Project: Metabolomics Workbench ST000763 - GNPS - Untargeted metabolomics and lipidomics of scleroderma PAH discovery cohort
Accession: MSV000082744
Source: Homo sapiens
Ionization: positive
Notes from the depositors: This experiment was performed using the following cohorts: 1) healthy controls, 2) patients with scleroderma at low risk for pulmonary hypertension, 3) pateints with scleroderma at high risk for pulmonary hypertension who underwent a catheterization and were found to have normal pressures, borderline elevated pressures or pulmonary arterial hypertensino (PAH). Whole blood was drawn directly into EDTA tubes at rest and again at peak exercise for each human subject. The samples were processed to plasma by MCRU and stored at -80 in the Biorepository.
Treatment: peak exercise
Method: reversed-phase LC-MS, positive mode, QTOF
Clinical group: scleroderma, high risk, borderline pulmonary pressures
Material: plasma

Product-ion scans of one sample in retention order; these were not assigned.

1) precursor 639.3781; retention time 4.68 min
m/z|height
223.0514|6
224.0553|4
271.2062|6
272.2097|16
279.1147|8
280.1182|7
335.1777|10
336.1810|12
453.1228|9
454.1267|12
509.1845|19
510.1879|29
565.2477|13
566.2495|41
621.3102|8
622.3120|100
623.7538|4
623.9466|4

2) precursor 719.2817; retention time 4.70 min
m/z|height
99.0931|1
184.0738|18
367.1041|1
463.3378|1
659.2609|2
701.5549|3
719.2781|100

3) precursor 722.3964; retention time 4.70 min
m/z|height
100.1135|6
102.1292|49
509.1848|7
565.2424|7
621.3097|100
623.3131|5

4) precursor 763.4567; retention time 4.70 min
m/z|height
143.1183|16
143.1547|100
703.3015|16

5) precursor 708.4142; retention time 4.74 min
m/z|height
88.1134|40
621.3099|12
706.1503|4
708.4078|100

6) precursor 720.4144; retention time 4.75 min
m/z|height
83.0873|2
100.1133|22
184.0734|1
509.1849|2
565.2463|2
621.3096|27
718.1168|3
720.4122|100

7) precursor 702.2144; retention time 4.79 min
m/z|height
184.0728|64
207.0336|3
223.0637|10
266.9981|7
281.0502|12
297.0836|7
341.0169|17
355.0697|44
371.1002|39
429.0887|31
445.1203|31
519.1356|4
642.2780|3
643.2943|19
644.2949|58
651.1453|3
667.1746|10
685.2253|4
702.2134|100

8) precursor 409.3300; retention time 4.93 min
m/z|height
57.0727|5
149.0232|100
150.0260|47
151.0732|8
165.0910|8
167.0332|12
168.0384|9
177.0900|14
261.1525|5
262.1555|7
265.1792|8
279.1584|8
279.1990|6
280.1614|5
293.2045|5
321.2403|5
391.3227|7
392.2917|89
409.3340|67

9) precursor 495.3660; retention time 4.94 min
m/z|height
125.0593|5
153.0536|17
301.1423|8
381.3406|4
413.2670|100
419.3518|81
435.3429|8
495.3677|92

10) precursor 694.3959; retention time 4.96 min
m/z|height
74.0991|7
579.5331|86
694.3944|100

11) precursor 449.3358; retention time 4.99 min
m/z|height
59.0631|60
350.3419|20
449.3373|100

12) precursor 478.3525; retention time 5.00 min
m/z|height
88.0764|10
88.1135|100

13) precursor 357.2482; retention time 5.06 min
m/z|height
57.0716|1
77.0425|1
81.0722|2
83.0863|2
86.0994|4
100.1169|1
102.1238|1
104.1030|2
118.9238|6
133.0660|2
136.9309|6
162.9463|20
173.1417|2
184.0846|1
222.0086|1
222.0207|4
236.2383|9
240.1475|2
264.2684|5
294.2169|2
340.2997|2
340.3260|9
348.2423|20
357.2489|100

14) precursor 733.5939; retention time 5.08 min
m/z|height
184.0738|27
675.5444|100
733.5969|17

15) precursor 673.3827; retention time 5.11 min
m/z|height
59.0566|6
59.0621|16
100.1125|13
102.1343|20
165.0837|10
184.0729|65
184.0897|14
227.0983|19
283.1492|17
283.2288|4
387.2940|5
413.2651|26
548.0330|6
574.3768|12
574.4144|60
613.4193|19
615.1859|19
638.1685|6
673.3864|100

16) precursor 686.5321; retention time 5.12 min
m/z|height
184.0734|35
514.4537|22
587.3340|5
638.4513|47
645.3139|6
669.4122|5
675.5410|100
686.5308|82

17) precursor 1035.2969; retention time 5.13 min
m/z|height
414.2700|35
514.4668|15
638.4592|37
638.4823|13
644.2890|22
697.5229|73
698.5457|36
872.3870|5
895.2185|20
911.4228|20
911.5059|15
973.4699|69
975.3458|16
975.4185|9
1004.4521|5
1005.5170|16
1017.4008|11
1035.2996|100

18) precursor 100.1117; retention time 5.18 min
m/z|height
53.0427|5
55.0576|100
83.0873|76
100.1143|64

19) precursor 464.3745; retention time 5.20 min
m/z|height
74.0987|45
84.0842|5
88.1130|4
100.1093|4
149.0248|15
342.0216|11
363.2068|13
417.3291|37
429.2197|12
429.3742|32
446.3756|14
447.1203|13
447.3403|13
464.3783|100

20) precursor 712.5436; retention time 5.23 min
m/z|height
184.0731|36
540.4753|22
664.4651|33
701.5573|100
702.5583|9
712.5373|42

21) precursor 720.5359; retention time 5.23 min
m/z|height
100.1137|2
184.0728|4
185.0729|1
262.2513|1
280.2672|1
346.0047|1
461.7927|2
500.4835|7
518.4955|8
519.4987|1
621.3532|6
654.4141|1
680.4329|2
690.9948|7
691.4860|1
718.2347|1
720.5327|100

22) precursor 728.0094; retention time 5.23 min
m/z|height
184.0752|7
262.2491|1
280.2707|1
360.9811|2
451.7445|1
460.2635|4
469.2706|6
500.4740|5
518.4843|1
518.4991|1
636.4883|3
695.3962|2
698.4807|5
698.9775|1
726.2144|1
728.0193|100

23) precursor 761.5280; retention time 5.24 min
m/z|height
184.0728|22
185.0758|6
219.1748|26
632.3284|9
688.3947|12
702.5607|14
703.5626|100
723.5364|11
731.5217|6
744.4553|8

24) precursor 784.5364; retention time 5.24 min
m/z|height
184.0728|36
217.1592|2
218.1593|3
219.1766|3
260.1692|2
261.1674|2
346.1786|2
347.1816|2
413.2672|2
565.3563|10
566.3485|6
643.5239|3
664.4500|2
665.4445|3
665.4717|3
701.5527|10
702.9857|3
724.5487|21
725.4740|11
726.5150|2
726.5693|2
732.4846|2
732.5242|3
732.5477|2
766.5710|43
767.4681|2
767.5502|2
784.5260|100

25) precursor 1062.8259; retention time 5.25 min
m/z|height
184.0733|14
540.4702|4
664.4658|13
701.5577|100
723.5388|82
724.5482|7
1062.8208|60

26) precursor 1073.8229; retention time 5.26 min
m/z|height
664.4670|12
723.5399|100
724.5406|10
1073.8135|53

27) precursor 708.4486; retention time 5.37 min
m/z|height
88.1130|100
184.0736|13
488.4916|6
525.5021|7
567.4215|5
593.5106|5
621.3455|59
649.4949|12
678.9903|5
691.3414|8
705.5305|5

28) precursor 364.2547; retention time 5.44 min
m/z|height
83.0872|2
86.0991|2
100.1117|3
118.9192|6
162.9457|27
184.0710|2
211.1349|4
222.1294|4
237.1688|3
250.2499|15
281.1669|2
281.1811|2
329.2430|5
355.2466|37
364.2580|100

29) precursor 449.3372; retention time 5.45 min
m/z|height
59.0632|44
350.3434|14
431.3809|10
449.3410|100

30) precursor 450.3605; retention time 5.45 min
m/z|height
59.0635|100
60.0646|16
60.0832|10
88.1138|5
100.1150|8
350.3456|14
351.3466|51
367.2058|4
367.2322|6
391.2864|17
432.3827|20
433.3365|6

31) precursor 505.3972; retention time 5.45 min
m/z|height
59.0632|60
219.1691|4
392.2238|7
405.2567|3
447.3843|7
470.3760|11
505.4030|100

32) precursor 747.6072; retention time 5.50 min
m/z|height
184.0728|32
689.5600|27
729.5857|2
741.5503|2
742.5528|4
747.6002|100

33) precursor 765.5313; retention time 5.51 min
m/z|height
184.0723|4
569.4566|1
570.4677|1
576.5040|5
576.5324|1
580.5304|2
582.4614|3
582.4924|1
593.4569|2
594.4498|1
594.4752|1
595.4614|1
666.4891|1
693.4619|1
693.4827|1
694.4575|2
706.4568|11
717.4588|1
718.4460|2
719.4671|1
731.5373|1
748.4552|1
748.4933|1
752.5191|5
752.5475|2
753.5271|11
754.5341|14
765.5258|100

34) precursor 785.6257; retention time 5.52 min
m/z|height
184.0723|26
310.3116|6
727.5742|100
767.5652|8
768.5515|6

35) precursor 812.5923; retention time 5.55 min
m/z|height
184.0729|14
627.5283|19
752.5168|5
754.5380|100

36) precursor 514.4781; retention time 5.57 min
m/z|height
88.0741|3
88.0826|5
88.1129|49
100.1111|14
100.1179|5
119.0888|10
328.2088|3
413.2597|4
415.2173|24
419.3965|4
465.4127|5
479.4364|3
514.4781|100

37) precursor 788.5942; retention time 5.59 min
m/z|height
184.0727|20
701.5626|4
730.5370|100
788.5908|36

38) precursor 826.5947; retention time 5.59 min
m/z|height
184.0723|27
436.3426|4
621.4874|8
643.4684|59
767.4645|72
768.5526|6
808.5848|100

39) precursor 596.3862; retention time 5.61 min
m/z|height
383.1421|10
439.2054|27
495.2629|25
551.3262|46
596.3864|100

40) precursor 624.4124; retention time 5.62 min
m/z|height
74.0983|28
119.0806|6
119.0945|6
133.0672|25
221.0820|17
429.3729|4
473.3546|27
473.3838|20
607.4261|25
607.4556|7
624.4050|100

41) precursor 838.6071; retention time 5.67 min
m/z|height
184.0733|10
780.5534|100
838.6053|28

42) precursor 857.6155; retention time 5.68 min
m/z|height
184.0731|17
756.5531|100
757.5551|18
758.5586|33
813.5139|7

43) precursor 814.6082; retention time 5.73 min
m/z|height
184.0732|12
756.5534|100
814.6029|26

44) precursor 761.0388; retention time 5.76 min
m/z|height
184.0733|18
478.3268|4
524.3123|5
632.9161|3
703.5751|70
761.0370|100

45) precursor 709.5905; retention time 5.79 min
m/z|height
184.0775|1
496.5043|1
526.5157|11
650.5123|23
704.5662|2
709.5834|100

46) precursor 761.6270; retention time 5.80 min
m/z|height
184.0735|24
703.5739|100
761.6212|19

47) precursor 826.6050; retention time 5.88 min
m/z|height
184.0732|19
768.5523|86
826.5958|100

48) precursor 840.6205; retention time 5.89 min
m/z|height
184.0737|10
782.5682|100
840.6214|21

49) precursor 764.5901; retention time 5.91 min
m/z|height
184.0740|100
337.2754|8
623.5049|91
706.5385|86

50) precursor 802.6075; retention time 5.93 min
m/z|height
184.0730|26
219.1749|45
220.1784|21
619.4717|17
743.4661|19
744.5540|100
785.5292|10

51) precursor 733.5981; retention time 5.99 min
m/z|height
124.9999|7
184.0731|100
185.0758|46
731.2174|11
